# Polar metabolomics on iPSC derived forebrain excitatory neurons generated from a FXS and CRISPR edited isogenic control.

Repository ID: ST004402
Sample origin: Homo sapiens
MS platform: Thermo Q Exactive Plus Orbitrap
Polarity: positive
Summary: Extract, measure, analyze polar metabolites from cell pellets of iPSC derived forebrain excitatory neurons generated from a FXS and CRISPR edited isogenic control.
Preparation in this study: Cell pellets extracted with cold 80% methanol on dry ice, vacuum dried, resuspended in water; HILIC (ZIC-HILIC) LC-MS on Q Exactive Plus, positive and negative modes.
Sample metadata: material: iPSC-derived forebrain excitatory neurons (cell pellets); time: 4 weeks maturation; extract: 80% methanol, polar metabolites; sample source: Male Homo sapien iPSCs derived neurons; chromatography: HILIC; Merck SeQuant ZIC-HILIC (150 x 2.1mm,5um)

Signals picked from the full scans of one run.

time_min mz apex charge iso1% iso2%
2.44 313.176 1.4e5 - - -
2.44 232.154 8.9e4 - - -
2.44 254.139 8.5e4 - - -
2.44 748.583 7.2e4 - - -
2.46 354.202 2.8e5 - - -
2.46 219.057 2.6e5 - - -
2.46 221.170 2.4e5 - - -
2.46 198.112 1.9e5 - - -
2.46 163.039 1.9e5 - - -
2.46 275.139 1.1e5 - - -
2.46 214.180 8.6e4 - - -
2.46 163.075 7.3e4 - - -
2.46 200.128 6.8e4 - - -
2.46 152.107 6.2e4 - - -
2.49 158.118 3.8e5 - - -
2.49 256.175 2.6e5 - - -
2.49 218.139 2.2e5 - - -
2.49 172.133 1.8e5 - - -
2.49 558.248 1.8e5 - - -
2.49 201.112 1.7e5 - - -
2.49 216.159 1.7e5 - - -
2.49 228.123 1.5e5 - - -
2.49 199.097 1.4e5 - - -
2.49 305.157 1.4e5 - - -
2.49 184.170 1.2e5 - - -
2.49 220.097 1.2e5 - - -
2.49 240.123 1.1e5 - - -
2.49 258.170 1.1e5 - - -
2.49 234.134 9.2e4 - - -
2.49 104.111 7.3e4 - - -
2.49 154.123 6.9e4 - - -
2.51 165.076 3.5e5 - - -
2.51 330.191 3.4e5 1 18 -
2.51 488.154 2.7e5 - - -
2.51 261.131 2.6e5 - - -
2.51 285.133 2.2e5 - - -
2.51 287.233 2.0e5 - - -
2.51 657.234 1.9e5 - - -
2.51 274.092 1.8e5 - - -
2.51 138.091 1.2e5 - - -
2.51 128.107 1.1e5 - - -
2.51 215.978 1.1e5 - - -
2.51 210.112 9.3e4 - - -
2.51 201.160 6.4e4 - - -
2.51 366.139 6.0e4 - - -
2.54 71.074 1.5e5 - - -
2.54 383.217 1.2e5 - - -
2.54 323.089 9.0e4 - - -
2.54 301.128 8.6e4 - - -
2.54 206.154 7.9e4 - - -
2.54 183.149 6.7e4 - - -
2.56 272.185 2.0e5 - - -
2.56 140.107 9.7e4 - - -
2.56 114.074 9.6e4 - - -
2.56 178.086 7.2e4 - - -
2.58 74.061 1.9e5 - - -
2.58 323.110 1.5e5 - - -
2.58 145.097 1.3e5 - - -
2.58 212.149 1.2e5 - - -
2.58 114.132 1.2e5 - - -
2.58 184.133 9.9e4 - - -
2.58 185.201 9.4e4 - - -
2.58 223.118 8.4e4 - - -
2.58 212.084 7.8e4 - - -
2.58 210.134 7.3e4 - - -
2.61 360.362 1.3e5 - - -
2.61 79.055 9.4e4 - - -
2.61 137.071 8.7e4 - - -
2.61 236.128 7.9e4 - - -
2.61 233.079 7.9e4 - - -
2.61 98.097 7.4e4 - - -
2.61 230.139 7.4e4 - - -
2.61 298.274 5.8e4 - - -
2.61 133.097 5.8e4 - - -
2.61 296.258 5.0e4 - - -
2.63 179.064 1.4e5 - - -
2.63 228.159 7.7e4 - - -
2.66 267.145 9.8e4 - - -
2.66 530.529 7.8e4 - - -
2.66 160.133 6.8e4 - - -
2.66 290.138 6.8e4 - - -
2.68 159.113 3.0e5 - - -
2.68 192.138 2.3e5 - - -
2.68 114.105 2.0e5 - - -
2.68 114.128 1.7e5 - - -
2.68 114.080 1.5e5 - - -
2.68 430.389 9.2e4 - - -
2.68 200.145 7.1e4 - - -
2.68 225.123 6.2e4 - - -
2.68 106.065 5.2e4 - - -
2.70 222.052 4.4e5 - - -
2.70 114.098 1.6e5 - - -
2.70 280.121 9.8e4 - - -
2.70 191.093 9.5e4 - - -
2.70 204.124 6.2e4 - - -
2.70 166.123 5.8e4 - - -
2.70 294.110 5.4e4 - - -
2.73 226.084 1.3e5 - - -
2.73 112.112 1.2e5 - - -
2.73 633.171 8.7e4 - - -
